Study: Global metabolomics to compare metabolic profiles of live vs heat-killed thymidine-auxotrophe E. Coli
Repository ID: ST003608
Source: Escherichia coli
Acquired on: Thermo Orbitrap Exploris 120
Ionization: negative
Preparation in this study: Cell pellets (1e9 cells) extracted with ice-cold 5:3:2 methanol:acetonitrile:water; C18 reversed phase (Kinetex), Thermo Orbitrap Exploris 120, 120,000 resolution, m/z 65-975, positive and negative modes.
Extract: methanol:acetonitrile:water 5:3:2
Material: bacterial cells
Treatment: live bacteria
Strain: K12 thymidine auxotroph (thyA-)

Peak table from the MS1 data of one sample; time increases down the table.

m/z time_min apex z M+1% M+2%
277.144 1.93 3.0e5 - - -
419.021 1.93 2.7e5 - - -
383.044 1.93 1.9e5 - - -
309.153 1.93 1.8e5 - - -
421.018 1.93 1.1e5 - - -
171.048 1.93 8.0e4 - - -
109.016 1.93 6.6e4 - - -
117.929 1.94 7.5e5 - - -
199.134 1.94 7.3e5 1 11 -
222.121 1.94 5.7e5 - - -
366.222 1.94 4.5e5 - - -
307.159 1.94 2.1e5 - - -
162.842 1.94 1.9e5 - - -
195.811 1.94 1.5e5 - - -
389.289 1.94 1.4e5 - - -
171.832 1.94 1.1e5 - - -
357.109 1.94 1.0e5 - - -
305.033 1.94 9.7e4 - - -
305.179 1.94 9.3e4 - - -
221.800 1.94 8.8e4 - - -
355.231 1.94 8.2e4 - - -
371.207 1.94 7.9e4 - - -
519.354 1.94 7.8e4 - - -
333.210 1.94 7.1e4 - - -
257.176 1.94 5.9e5 - - -
355.112 1.94 4.0e5 - - -
323.107 1.94 3.4e5 - - -
365.140 1.94 2.1e5 - - -
397.078 1.94 1.9e5 - - -
481.257 1.94 1.8e5 - - -
543.445 1.94 1.8e5 - - -
405.066 1.94 1.5e5 - - -
365.073 1.94 1.5e5 - - -
333.135 1.94 1.4e5 - - -
705.426 1.94 1.4e5 - - -
404.292 1.94 1.3e5 - - -
197.118 1.94 1.2e5 - - -
575.104 1.94 1.1e5 - - -
189.861 1.94 1.0e5 - - -
355.195 1.94 9.9e4 - - -
415.234 1.94 9.3e4 - - -
502.112 1.94 9.1e4 - - -
225.150 1.94 8.7e4 - - -
503.163 1.94 6.7e4 - - -
221.129 1.94 6.3e4 - - -
375.277 1.95 3.0e5 - - -
257.133 1.95 2.7e5 - - -
164.840 1.95 1.7e5 - - -
343.071 1.95 1.4e5 - - -
93.824 1.95 1.3e5 - - -
311.187 1.95 1.2e5 - - -
437.071 1.95 1.1e5 - - -
363.185 1.95 1.1e5 - - -
251.114 1.95 1.0e5 - - -
127.897 1.95 8.3e4 - - -
227.129 1.95 8.3e4 - - -
140.986 1.95 8.0e4 - - -
404.328 1.95 6.5e4 - - -
266.147 1.95 6.3e4 - - -
483.100 1.95 6.1e4 - - -
343.213 1.95 4.3e5 1 22 -
93.001 1.95 2.2e5 - - -
118.927 1.95 2.2e5 - - -
417.230 1.95 1.9e5 - - -
422.150 1.95 1.8e5 - - -
430.181 1.95 1.5e5 - - -
239.095 1.95 1.4e5 - - -
269.176 1.95 1.3e5 - - -
152.035 1.95 1.2e5 - - -
97.328 1.95 1.2e5 - - -
114.936 1.95 1.0e5 - - -
331.249 1.95 8.5e4 - - -
270.798 1.95 8.3e4 - - -
333.042 1.95 7.7e4 - - -
270.208 1.96 4.8e5 - - -
236.105 1.96 4.5e5 - - -
405.268 1.96 4.1e5 - - -
221.155 1.96 2.9e5 - - -
412.171 1.96 2.7e5 - - -
371.084 1.96 2.3e5 - - -
165.056 1.96 2.0e5 - - -
877.371 1.96 1.8e5 - - -
330.292 1.96 1.4e5 - - -
287.186 1.96 1.1e5 - - -
240.081 1.96 8.7e4 - - -
343.231 1.96 8.3e4 - - -
427.068 1.96 7.4e4 - - -
255.229 1.96 6.0e4 - - -
126.965 1.96 7.6e5 - - -
329.153 1.96 5.2e5 1 25 -
435.242 1.96 1.3e5 - - -
147.947 1.96 1.0e5 - - -
433.263 1.96 7.9e4 - - -
151.040 1.96 7.8e4 - - -
375.265 1.96 6.2e4 - - -
125.900 1.96 2.2e5 - - -
177.095 1.96 1.5e5 - - -
463.161 1.96 8.4e4 - - -
202.076 1.96 6.4e4 - - -
401.302 1.97 4.8e5 - - -
